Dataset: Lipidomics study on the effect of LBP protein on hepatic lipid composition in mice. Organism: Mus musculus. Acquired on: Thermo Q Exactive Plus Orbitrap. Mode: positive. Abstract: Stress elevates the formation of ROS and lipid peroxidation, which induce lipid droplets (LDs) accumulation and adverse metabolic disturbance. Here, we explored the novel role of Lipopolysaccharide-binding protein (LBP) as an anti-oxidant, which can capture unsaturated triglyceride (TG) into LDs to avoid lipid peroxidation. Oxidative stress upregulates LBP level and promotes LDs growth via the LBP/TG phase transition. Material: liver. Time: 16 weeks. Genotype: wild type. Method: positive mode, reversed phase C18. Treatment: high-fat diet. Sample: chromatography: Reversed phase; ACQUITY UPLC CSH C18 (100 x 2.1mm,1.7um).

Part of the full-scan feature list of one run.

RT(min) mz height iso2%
3.36 250.179 3.2e5 -
3.36 211.170 1.2e5 -
3.36 298.275 1.1e5 -
3.36 350.256 1.1e5 -
3.36 266.174 1.0e5 -
3.38 298.312 1.6e5 -
3.40 694.469 1.2e5 -
3.42 344.263 1.2e5 -
3.49 510.395 1.7e5 -
3.54 538.390 5.0e5 -
3.54 387.183 1.2e5 -
3.56 394.219 1.4e5 -
3.61 466.332 1.5e5 -
3.61 455.172 1.2e5 -
3.63 431.387 9.2e5 4
3.63 408.310 4.2e5 -
3.63 430.367 2.9e5 -
3.63 445.376 1.3e5 -
3.63 473.434 1.0e5 -
3.66 228.197 6.3e5 -
3.66 250.179 3.0e5 -
3.66 244.192 2.1e5 -
3.66 424.285 1.9e5 -
3.77 298.312 2.9e5 -
3.77 334.312 1.1e5 -
3.80 678.475 3.2e5 13
3.89 491.460 2.3e5 -
3.89 531.453 1.2e5 -
4.07 328.322 1.0e5 -
4.17 552.313 1.0e5 -
4.22 369.353 1.4e5 -
4.26 552.405 7.8e5 7
4.26 439.428 2.0e5 -
4.38 628.198 3.0e5 51
4.38 725.525 1.2e5 -
4.40 567.585 1.9e5 -
4.40 323.933 1.0e5 -
4.42 703.512 1.6e5 -
4.42 306.278 1.2e5 -
4.49 282.906 1.3e5 -
